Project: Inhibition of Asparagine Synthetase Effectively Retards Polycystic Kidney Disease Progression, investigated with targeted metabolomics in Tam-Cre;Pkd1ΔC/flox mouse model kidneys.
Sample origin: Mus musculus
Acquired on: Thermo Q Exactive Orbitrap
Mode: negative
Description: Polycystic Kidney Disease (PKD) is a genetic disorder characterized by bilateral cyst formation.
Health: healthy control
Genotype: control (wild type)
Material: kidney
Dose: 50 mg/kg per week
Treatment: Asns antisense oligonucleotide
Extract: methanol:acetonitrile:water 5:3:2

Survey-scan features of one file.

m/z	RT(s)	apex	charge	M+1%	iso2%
146.035	139	6.9e4	-	-	-
469.283	140	2.6e5	-	-	-
401.141	140	1.4e5	-	-	-
368.193	140	1.3e5	-	-	-
84.009	140	1.2e5	-	-	-
779.590	140	9.3e4	-	-	-
723.479	140	8.9e4	-	-	-
390.293	140	7.6e4	-	-	-
510.263	140	6.9e4	-	-	-
907.534	140	6.7e5	1	71	-
159.939	140	5.7e5	-	-	-
248.080	140	4.7e5	2	42	-
342.178	140	4.2e5	-	-	-
99.926	140	4.1e5	-	-	-
291.200	140	1.9e5	-	-	-
725.493	140	1.8e5	2	70	-
740.523	140	1.4e5	-	-	-
874.491	140	1.2e5	-	-	-
152.002	140	9.9e4	-	-	-
241.108	140	9.2e4	-	-	-
596.348	140	9.0e4	-	-	-
900.503	140	8.8e4	-	-	-
591.321	140	8.2e4	-	-	-
203.056	140	6.6e4	-	-	-
491.359	140	3.1e5	-	-	-
541.375	140	3.0e5	-	-	-
933.535	140	1.7e5	1	50	-
764.520	140	1.4e5	-	-	-
344.170	140	1.0e5	-	-	-
659.547	140	8.4e4	-	-	-
427.190	140	7.6e4	-	-	-
603.448	140	7.4e4	-	-	-
533.393	140	6.9e4	-	-	-
586.531	140	6.3e4	-	-	-
443.242	140	6.2e5	-	-	-
565.466	140	5.0e5	1	54	-
130.944	140	1.6e5	-	-	-
611.329	140	1.2e5	-	-	-
227.015	140	8.1e4	-	-	-
259.082	140	7.5e4	-	-	-
113.036	140	6.6e4	-	-	-
169.051	140	6.3e4	-	-	-
874.608	141	3.9e5	1	57	-
88.391	141	3.3e5	-	-	-
97.328	141	2.4e5	-	-	-
285.244	141	1.7e5	-	-	-
375.277	141	1.6e5	-	-	-
88.503	141	1.4e5	-	-	-
299.259	141	1.1e5	-	-	-
247.170	141	1.0e5	-	-	-
877.510	141	9.4e4	-	-	-
93.824	141	8.4e4	-	-	-
470.261	141	3.7e5	1	27	-
629.003	141	1.8e5	-	-	-
597.368	141	1.5e5	-	-	-
408.269	141	1.3e5	-	-	-
178.067	141	1.3e5	-	-	-
309.174	141	8.0e4	-	-	-
525.201	141	2.7e5	1	38	-
342.173	141	2.0e5	-	-	-
112.955	141	1.6e5	-	-	-
397.254	141	1.2e5	-	-	-
199.061	141	1.1e5	-	-	-
122.976	141	8.6e4	-	-	-
143.035	141	7.1e4	-	-	-
611.384	141	2.6e5	-	-	-
392.284	141	2.3e5	-	-	-
423.074	141	1.4e5	-	-	-
149.010	141	1.2e5	-	-	-
734.477	141	1.1e5	-	-	-
461.349	141	8.9e4	-	-	-
875.494	141	7.2e4	-	-	-
223.170	142	7.4e5	1	15	-
83.025	142	7.4e5	-	-	-
533.352	142	3.5e5	-	-	-
295.228	142	2.6e5	-	-	-
600.204	142	2.0e5	-	-	-
553.466	142	2.0e5	-	-	-
579.391	142	1.7e5	-	-	-
283.228	142	1.4e5	-	-	-
412.172	142	1.2e5	-	-	-
529.375	142	1.2e5	-	-	-
487.268	142	9.9e4	-	-	-
443.259	142	9.6e4	-	-	-
327.254	142	9.5e4	-	-	-
807.500	142	9.3e4	-	-	-
311.296	142	6.6e4	-	-	-
511.369	142	6.3e4	-	-	-
234.976	142	1.1e5	-	-	-
663.029	142	1.0e5	-	-	-
99.020	142	1.0e5	-	-	-
480.309	142	7.8e4	-	-	-
614.563	142	7.6e4	-	-	-
618.485	142	7.5e4	-	-	-
214.859	142	1.7e5	-	-	-
904.619	142	1.5e5	-	-	-
459.351	142	1.2e5	-	-	-
227.093	142	7.2e4	-	-	-
75.009	142	6.7e4	-	-	-
427.306	142	6.6e4	-	-	-
